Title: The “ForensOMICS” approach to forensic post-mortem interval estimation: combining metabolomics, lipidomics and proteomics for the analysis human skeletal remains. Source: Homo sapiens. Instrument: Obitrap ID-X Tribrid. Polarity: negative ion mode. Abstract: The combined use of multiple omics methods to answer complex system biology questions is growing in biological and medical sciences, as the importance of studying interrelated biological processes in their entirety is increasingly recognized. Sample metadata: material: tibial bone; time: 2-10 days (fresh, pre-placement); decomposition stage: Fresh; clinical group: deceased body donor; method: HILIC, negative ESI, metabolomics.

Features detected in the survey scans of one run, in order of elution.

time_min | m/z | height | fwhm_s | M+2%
2.83 | 832.562 | 5.3e4 | 5 | -
2.83 | 769.506 | 5.2e4 | 20 | -
2.83 | 529.335 | 5.1e4 | 6 | -
2.83 | 780.529 | 5.1e4 | 5 | -
2.83 | 911.643 | 5.0e4 | 15 | -
2.83 | 556.383 | 4.8e4 | 4 | -
2.83 | 715.531 | 4.8e4 | 10 | -
2.83 | 752.534 | 4.5e4 | 13 | -
2.83 | 925.659 | 4.3e4 | 13 | -
2.83 | 1111.003 | 4.1e4 | 3 | -
2.83 | 643.404 | 4.1e4 | 5 | -
2.84 | 833.575 | 2.2e5 | 14 | -
2.84 | 601.393 | 2.2e5 | 6 | -
2.84 | 481.329 | 2.0e5 | 10 | -
2.84 | 617.352 | 1.4e5 | 13 | -
2.84 | 691.476 | 1.3e5 | 10 | -
2.84 | 649.443 | 1.2e5 | 7 | -
2.84 | 381.335 | 9.7e4 | 6 | -
2.84 | 469.351 | 7.9e4 | 6 | -
2.84 | 843.579 | 7.8e4 | 10 | -
2.84 | 423.144 | 6.0e4 | 5 | -
2.84 | 629.422 | 5.7e4 | 11 | -
2.84 | 548.295 | 5.7e4 | 5 | -
2.84 | 838.571 | 5.4e4 | 36 | -
2.84 | 471.379 | 5.0e4 | 3 | -
2.84 | 565.445 | 4.9e4 | 10 | -
2.84 | 512.176 | 4.8e4 | 16 | -
2.84 | 795.485 | 4.1e4 | 9 | -
2.85 | 807.559 | 2.1e5 | 14 | -
2.85 | 379.278 | 1.5e5 | 14 | -
2.85 | 841.563 | 8.7e4 | 8 | -
2.85 | 739.533 | 7.7e4 | 18 | -
2.85 | 752.498 | 5.2e4 | 5 | -
2.85 | 894.596 | 4.8e4 | 6 | -
2.85 | 754.513 | 4.7e4 | 9 | -
2.86 | 544.383 | 2.2e5 | 5 | -
2.86 | 693.492 | 2.1e5 | 26 | -
2.86 | 753.475 | 1.2e5 | 5 | -
2.86 | 767.491 | 1.1e5 | 7 | -
2.86 | 513.378 | 1.1e5 | 13 | -
2.86 | 420.321 | 1.1e5 | 13 | -
2.86 | 731.440 | 1.0e5 | 13 | -
2.86 | 877.601 | 1.0e5 | 17 | -
2.86 | 561.375 | 1.0e5 | 9 | -
2.86 | 743.492 | 9.8e4 | 9 | -
2.86 | 1053.701 | 9.5e4 | 12 | -
2.86 | 765.475 | 8.7e4 | 8 | -
2.86 | 557.367 | 8.6e4 | 9 | -
2.86 | 864.587 | 8.5e4 | 11 | -
2.86 | 1007.699 | 8.5e4 | 9 | -
2.86 | 889.600 | 7.9e4 | 10 | -
2.86 | 850.570 | 7.1e4 | 6 | -
2.86 | 422.111 | 6.8e4 | 11 | -
2.86 | 749.481 | 6.8e4 | 9 | -
2.86 | 377.299 | 5.9e4 | 10 | -
2.86 | 534.354 | 5.8e4 | 4 | -
2.86 | 1005.683 | 5.8e4 | 16 | -
2.86 | 799.553 | 5.6e4 | 7 | -
2.86 | 591.364 | 5.5e4 | 6 | -
2.86 | 482.358 | 5.5e4 | 6 | -
2.86 | 615.409 | 4.9e4 | 6 | -
2.86 | 925.581 | 4.9e4 | 9 | -
2.86 | 962.659 | 4.8e4 | 5 | -
2.86 | 869.632 | 4.6e4 | 3 | -
2.86 | 996.701 | 4.5e4 | 3 | -
2.86 | 700.502 | 4.3e4 | 4 | -
2.86 | 509.382 | 3.9e4 | 4 | -
2.87 | 905.594 | 2.1e5 | 8 | -
2.87 | 879.578 | 2.1e5 | 6 | -
2.87 | 657.455 | 1.9e5 | 8 | -
2.87 | 717.468 | 1.7e5 | 10 | -
2.87 | 405.302 | 1.3e5 | 11 | -
2.87 | 511.174 | 1.3e5 | 15 | -
2.87 | 691.534 | 1.2e5 | 9 | -
2.87 | 875.583 | 9.5e4 | 7 | -
2.87 | 1051.687 | 9.1e4 | 14 | -
2.87 | 819.558 | 8.8e4 | 9 | -
2.87 | 721.487 | 8.5e4 | 12 | -
2.87 | 411.268 | 8.2e4 | 8 | -
2.87 | 470.357 | 8.0e4 | 5 | -
2.87 | 783.485 | 7.1e4 | 8 | -
2.87 | 1009.673 | 7.1e4 | 10 | -
2.87 | 877.561 | 7.0e4 | 17 | -
2.87 | 671.429 | 6.9e4 | 16 | -
2.87 | 580.528 | 6.7e4 | 3 | -
2.87 | 874.585 | 6.4e4 | 5 | -
2.87 | 891.577 | 6.3e4 | 9 | -
2.87 | 883.648 | 6.0e4 | 8 | -
2.87 | 824.556 | 5.8e4 | 12 | -
2.87 | 682.494 | 5.7e4 | 17 | -
2.87 | 871.599 | 5.1e4 | 9 | -
2.87 | 586.357 | 5.1e4 | 12 | -
2.87 | 873.574 | 5.0e4 | 7 | -
2.87 | 756.452 | 5.0e4 | 13 | -
2.87 | 543.351 | 4.6e4 | 6 | -
2.87 | 883.571 | 4.3e4 | 7 | -
2.87 | 777.512 | 4.1e4 | 8 | -
2.87 | 981.683 | 4.1e4 | 12 | -
2.88 | 669.492 | 2.3e5 | 9 | -
2.88 | 544.311 | 2.3e5 | 9 | -
